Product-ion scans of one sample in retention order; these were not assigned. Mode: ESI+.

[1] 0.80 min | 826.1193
[
188.0704, 281
189.0750, 40
205.0975, 82
622.0286, 999
623.0313, 123
]

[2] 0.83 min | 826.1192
[
188.0703, 272
205.0972, 87
622.0289, 999
623.0317, 142
]

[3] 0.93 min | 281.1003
[
94.0455, 77
108.0565, 48
119.0339, 125
120.0789, 217
122.0790, 59
125.0579, 47
128.0585, 50
131.0465, 47
134.0580, 51
136.0609, 999
137.0585, 128
138.0537, 58
146.0267, 54
150.1268, 55
161.0929, 50
162.0421, 677
163.0396, 116
166.0483, 55
168.1211, 56
174.0933, 65
177.1015, 68
178.0829, 54
189.1010, 83
194.9634, 74
216.0279, 55
222.0482, 55
253.1528, 50
279.2253, 50
]

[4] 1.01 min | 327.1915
[
96.0466, 32
134.1067, 39
135.0940, 36
136.0914, 31
137.0492, 30
151.0880, 169
153.0929, 32
153.1109, 30
156.0807, 32
165.1152, 29
166.0698, 34
173.1293, 30
182.0584, 32
182.1161, 40
183.0932, 34
194.9902, 34
195.0797, 36
200.0672, 29
210.0984, 41
211.9657, 32
213.1243, 219
221.0845, 34
239.1394, 69
240.0076, 35
265.1540, 45
266.1125, 30
310.1578, 35
327.1917, 999
]

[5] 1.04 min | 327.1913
[
133.0624, 43
133.0925, 35
136.0690, 35
137.0280, 38
139.0523, 37
148.0755, 39
151.0859, 325
157.0626, 34
170.0253, 42
178.1303, 43
181.0942, 48
184.0654, 34
197.1303, 41
198.0955, 33
198.1374, 42
210.1020, 45
213.1247, 340
214.1315, 53
220.0692, 33
239.1827, 33
251.0913, 36
254.9965, 32
263.1234, 52
265.1567, 66
266.1162, 38
267.1763, 40
286.1747, 36
327.1914, 999
]

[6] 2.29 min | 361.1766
[
105.0329, 38
125.0707, 35
130.0634, 80
137.0770, 47
139.0955, 33
163.0808, 47
173.0748, 35
181.0539, 36
186.1159, 34
187.0880, 33
196.0961, 38
197.0669, 51
201.1150, 45
204.0685, 35
207.1111, 42
213.1196, 109
213.1455, 39
236.9998, 39
239.1550, 41
255.1281, 47
273.1220, 40
291.9510, 49
300.1415, 57
306.1339, 42
324.1209, 34
345.1224, 39
355.9284, 41
361.1751, 999
]

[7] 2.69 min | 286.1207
[
93.0490, 133
93.0816, 44
94.0328, 37
121.0388, 999
122.0144, 36
122.0435, 144
133.0494, 39
139.0476, 50
144.0834, 34
150.0892, 52
153.0449, 41
162.1000, 35
169.0873, 37
171.0762, 46
172.0779, 36
175.1209, 39
178.1204, 71
184.0829, 52
188.0616, 37
190.1332, 33
193.0950, 32
195.0310, 53
196.0781, 48
211.0867, 37
224.0676, 39
224.1455, 34
266.0958, 50
269.0985, 60
]

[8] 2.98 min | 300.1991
[
82.0656, 154
85.0667, 150
98.0651, 141
102.0911, 999
110.0702, 153
113.0741, 193
123.1177, 235
129.1147, 162
136.0760, 170
140.0652, 139
145.0477, 429
149.0033, 367
159.0600, 277
160.0787, 154
164.0641, 182
167.0712, 179
174.0934, 156
181.0635, 155
182.0618, 155
192.0838, 314
194.9639, 153
202.1062, 918
212.1052, 237
216.1223, 176
228.1217, 170
255.1545, 182
280.1873, 168
284.0747, 291
]

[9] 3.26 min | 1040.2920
[
145.0463, 62
163.0598, 51
325.1143, 55
358.0735, 85
374.0470, 104
392.0608, 243
393.0562, 78
410.0688, 97
417.0543, 49
434.0728, 95
500.0846, 51
518.0895, 70
536.1022, 999
537.1066, 155
538.1069, 132
554.1105, 483
555.1127, 83
556.1151, 57
578.1068, 109
596.1245, 63
680.1430, 104
698.1707, 188
699.1533, 53
716.1714, 142
717.1668, 50
860.2375, 71
1022.2700, 57
1040.2771, 70
]

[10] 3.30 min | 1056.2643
[
348.0876, 102
390.0424, 93
408.0524, 999
409.0563, 240
410.0580, 47
552.0952, 272
553.1019, 75
570.1031, 53
714.1481, 354
715.1514, 109
716.1552, 49
732.1583, 64
876.2018, 410
877.2083, 139
878.2047, 64
1038.2532, 75
1056.2606, 386
]

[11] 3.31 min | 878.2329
[
145.0470, 51
149.0681, 36
348.0873, 91
374.0634, 163
390.0463, 55
391.0414, 57
392.0754, 999
393.0745, 187
408.0580, 56
409.0535, 46
518.0944, 36
536.1204, 987
537.1190, 246
538.1219, 74
554.1179, 36
662.1467, 40
681.1636, 36
698.1691, 917
699.1808, 244
700.1798, 110
714.1433, 49
716.1907, 48
842.2360, 49
860.2257, 368
861.2271, 146
862.2333, 44
876.2000, 84
878.2361, 922
]

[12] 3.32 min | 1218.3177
[
390.0432, 236
391.0475, 88
408.0531, 107
534.0837, 225
535.0875, 42
552.0950, 167
553.0992, 62
696.1338, 36
714.1483, 999
715.1511, 335
716.1478, 86
858.1973, 31
876.2017, 437
877.2075, 221
878.2014, 60
1038.2517, 141
1039.2577, 83
1040.2600, 33
1200.3148, 34
1218.3152, 402
]

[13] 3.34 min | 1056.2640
[
126.0536, 66
374.0679, 86
390.0398, 747
391.0484, 206
392.0808, 63
408.0521, 999
409.0525, 212
450.1540, 62
534.0868, 164
552.0966, 527
553.0964, 132
588.0993, 62
622.2365, 58
681.2000, 69
709.3485, 80
714.1517, 838
715.1555, 458
716.1475, 208
876.1995, 367
877.1969, 229
878.2031, 90
919.5004, 61
957.7655, 67
964.3458, 62
1015.4000, 61
1038.2719, 114
1039.2623, 67
1056.2629, 454
]

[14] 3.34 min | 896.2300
[
145.0493, 52
348.0881, 145
390.0412, 106
392.0579, 75
408.0548, 999
409.0592, 191
410.0556, 90
552.0956, 127
553.0927, 57
554.1071, 36
714.1472, 154
715.1495, 46
876.2061, 65
894.2108, 280
896.2255, 267
]

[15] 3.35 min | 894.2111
[
348.0861, 142
374.0673, 51
390.0419, 89
408.0534, 999
409.0565, 210
410.0555, 57
552.0945, 176
553.1005, 53
714.1489, 143
715.1545, 46
876.2007, 47
894.2125, 338
]

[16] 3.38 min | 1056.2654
[
374.0653, 30
390.0428, 384
391.0460, 79
408.0531, 135
409.0565, 30
534.0842, 283
535.0870, 73
552.0951, 256
553.1003, 67
696.1360, 50
714.1485, 999
715.1520, 347
716.1518, 110
876.2007, 344
877.2040, 132
878.2040, 44
1038.2529, 69
1039.2574, 31
1056.2646, 616
]

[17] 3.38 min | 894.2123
[
348.0875, 164
349.0911, 36
374.0666, 55
390.0424, 104
391.0476, 33
408.0532, 999
409.0573, 215
410.0542, 66
552.0966, 192
553.0992, 46
714.1466, 126
715.1537, 34
876.2007, 63
894.2104, 306
]

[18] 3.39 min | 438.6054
[
145.0453, 79
156.0740, 58
179.1100, 55
183.0677, 76
192.0602, 67
245.1206, 72
264.0763, 85
278.1374, 60
279.1101, 72
291.0622, 81
303.0814, 63
303.1324, 58
312.0173, 66
314.1432, 74
326.2028, 69
348.0867, 999
349.0942, 117
374.0659, 761
375.0674, 84
375.0977, 56
379.1407, 64
390.0417, 601
391.0395, 108
392.0660, 86
408.0585, 449
410.0554, 72
420.1925, 67
436.2169, 105
]

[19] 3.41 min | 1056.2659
[
390.0436, 445
391.0458, 81
408.0534, 184
409.0559, 52
534.0858, 332
535.0886, 85
552.0947, 264
553.0968, 88
696.1398, 48
714.1505, 999
715.1525, 326
716.1497, 114
876.2014, 370
877.2080, 139
878.2004, 44
1038.2551, 73
1039.2501, 30
1056.2646, 532
]

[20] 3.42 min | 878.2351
[
348.0872, 42
374.0616, 49
392.0763, 260
408.0507, 62
536.1196, 999
537.1216, 281
538.1306, 60
554.1247, 48
662.1572, 30
680.1620, 93
681.1598, 35
698.1732, 614
699.1756, 262
700.1730, 70
734.1854, 31
860.2133, 138
861.2228, 40
876.2054, 39
878.2357, 527
]

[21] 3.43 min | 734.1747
[
348.0869, 409
349.0902, 78
374.0652, 146
375.0683, 35
390.0436, 126
391.0450, 35
408.0534, 999
409.0566, 247
410.0541, 67
552.0940, 81
732.1588, 123
734.1737, 160
]

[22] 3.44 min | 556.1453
[
348.0868, 597
349.0908, 93
374.0647, 296
375.0725, 60
392.0771, 999
393.0805, 231
394.0816, 57
556.1440, 473
]

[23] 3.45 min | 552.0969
[
116.0691, 140
130.0453, 100
130.0876, 96
146.0584, 100
150.0896, 87
182.1214, 86
189.0770, 85
213.0955, 82
228.1405, 90
279.1674, 117
295.1443, 97
348.0860, 999
349.0877, 160
359.1320, 149
374.0668, 528
375.0710, 179
378.2142, 87
390.0455, 367
391.0451, 97
392.0748, 710
401.1641, 87
403.0676, 98
408.0498, 442
409.0536, 128
460.2548, 83
468.2183, 82
494.1042, 94
512.7072, 81
]

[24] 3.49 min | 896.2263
[
348.0838, 69
374.0645, 86
390.0430, 999
391.0475, 239
392.0447, 60
408.0543, 367
409.0582, 93
534.0851, 456
535.0888, 133
536.0810, 34
552.0945, 311
553.1008, 118
554.1018, 32
696.1356, 68
714.1486, 837
715.1547, 367
716.1485, 96
894.2147, 128
896.2275, 572
]

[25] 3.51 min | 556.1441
[
348.0870, 624
349.0890, 93
374.0658, 275
375.0674, 66
392.0758, 999
393.0786, 218
394.0835, 39
556.1425, 371
]

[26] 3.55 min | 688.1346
[
156.0784, 36
184.0769, 32
192.0782, 31
295.0823, 31
318.9913, 34
330.1434, 33
346.0519, 43
348.0870, 659
349.0886, 144
363.1949, 38
374.0661, 241
390.0434, 273
391.0456, 71
408.0526, 999
409.0565, 302
410.0567, 129
453.0778, 36
508.1156, 43
538.1613, 32
542.3246, 33
556.1400, 60
568.6238, 30
615.1990, 31
622.0306, 38
642.6526, 34
685.4178, 38
686.2831, 31
688.1331, 283
]

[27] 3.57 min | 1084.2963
[
223.0979, 35
298.1065, 36
390.0428, 367
391.0406, 90
408.0515, 187
434.2820, 37
505.1023, 35
509.1679, 44
534.0840, 293
535.1010, 64
536.0883, 39
552.0939, 344
553.0912, 120
630.1577, 35
696.1418, 67
697.1268, 44
714.1487, 999
715.1476, 456
716.1522, 152
717.1459, 67
834.7125, 37
837.0996, 34
876.1960, 320
877.2072, 115
878.1977, 87
1031.5162, 33
1038.2601, 128
1084.2955, 561
]

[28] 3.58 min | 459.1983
[
87.0343, 74
91.0565, 117
158.0960, 119
166.0854, 999
167.0872, 130
180.1043, 133
185.1036, 151
190.0932, 74
214.0917, 69
232.1799, 106
274.0909, 212
287.1310, 81
319.0738, 93
332.1368, 73
337.1188, 81
348.0889, 580
349.0870, 242
361.1507, 69
372.3220, 69
374.0666, 575
376.0710, 111
376.1424, 79
390.0433, 440
396.2270, 76
408.0522, 257
409.0589, 78
416.1208, 73
441.2832, 74
]

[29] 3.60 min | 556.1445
[
348.0865, 452
349.0886, 87
374.0660, 626
375.0685, 136
376.0691, 23
392.0763, 654
393.0795, 143
554.1294, 48
556.1440, 999
]

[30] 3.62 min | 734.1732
[
348.0865, 334
349.0895, 70
374.0655, 330
375.0688, 83
390.0426, 983
391.0462, 231
392.0432, 63
408.0530, 999
409.0562, 254
410.0554, 70
534.0840, 126
535.0888, 46
552.0950, 315
553.0976, 97
714.1470, 89
715.1494, 44
732.1577, 315
734.1721, 353
]

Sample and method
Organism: Mus musculus
MS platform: impact
Material: caecum tissue
Health: healthy
Extract: methanol-water (1:1)
Method: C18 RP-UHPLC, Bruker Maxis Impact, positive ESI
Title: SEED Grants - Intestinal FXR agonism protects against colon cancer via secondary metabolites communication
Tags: SEED Grants, Mouse, GNPS, Metabolomics
